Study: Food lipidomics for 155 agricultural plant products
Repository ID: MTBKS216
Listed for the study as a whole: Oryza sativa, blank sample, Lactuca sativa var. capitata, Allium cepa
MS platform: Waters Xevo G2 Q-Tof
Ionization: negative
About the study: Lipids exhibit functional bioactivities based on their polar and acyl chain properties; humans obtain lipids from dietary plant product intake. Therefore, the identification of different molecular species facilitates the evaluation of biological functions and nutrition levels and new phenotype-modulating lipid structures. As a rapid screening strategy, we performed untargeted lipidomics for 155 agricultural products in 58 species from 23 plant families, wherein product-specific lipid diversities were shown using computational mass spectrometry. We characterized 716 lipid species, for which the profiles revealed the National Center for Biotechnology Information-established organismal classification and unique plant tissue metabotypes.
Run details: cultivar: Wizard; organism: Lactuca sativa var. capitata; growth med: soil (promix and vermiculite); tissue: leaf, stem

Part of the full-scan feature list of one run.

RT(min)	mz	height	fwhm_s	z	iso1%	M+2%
11.86	320.722	2.0e2	4	-	-	-
11.86	485.284	2.0e2	1	-	-	-
11.87	939.530	1.6e2	2	-	-	-
11.87	322.713	2.7e2	2	-	-	-
11.89	137.026	1.9e2	2	-	-	-
11.90	937.541	4.5e2	1	-	-	-
11.90	144.881	2.9e2	7	-	-	-
11.90	123.054	2.2e2	4	-	-	-
11.90	753.422	1.7e2	4	-	-	-
11.90	696.466	4.8e2	2	-	-	-
11.90	195.810	1.6e2	2	-	-	-
11.91	694.456	4.6e2	6	-	-	-
11.91	124.050	5.9e2	1	-	-	-
11.91	187.944	1.8e2	4	-	-	-
11.91	182.839	1.6e2	2	-	-	-
11.92	144.883	5.7e2	1	-	-	-
11.94	142.883	1.9e2	1	-	-	-
11.94	195.813	1.7e2	2	-	-	-
11.94	691.441	3.0e2	3	-	-	-
11.95	696.466	5.2e2	2	-	-	-
11.95	734.457	2.7e2	1	-	-	-
11.95	142.879	1.8e2	2	-	-	-
11.97	322.714	3.7e2	3	-	-	-
11.97	673.486	1.9e2	3	-	-	-
11.97	146.964	2.6e2	1	-	-	-
11.98	320.717	3.1e2	3	-	-	-
11.98	670.468	2.7e2	1	-	-	-
11.98	113.000	1.6e2	2	-	-	-
11.99	106.037	2.8e2	2	-	-	-
12.00	125.039	1.5e2	2	-	-	-
12.00	691.432	1.9e2	2	-	-	-
12.00	669.444	6.6e2	2	-	-	-
12.01	142.884	2.6e2	3	-	-	-
12.01	137.007	2.1e2	3	-	-	-
12.01	697.493	3.0e2	2	-	-	-
12.01	139.009	1.6e2	4	-	-	-
12.02	134.039	1.9e2	2	-	-	-
12.02	322.715	2.7e2	1	-	-	-
12.02	195.819	1.8e2	1	-	-	-
12.02	120.058	2.4e2	2	-	-	-
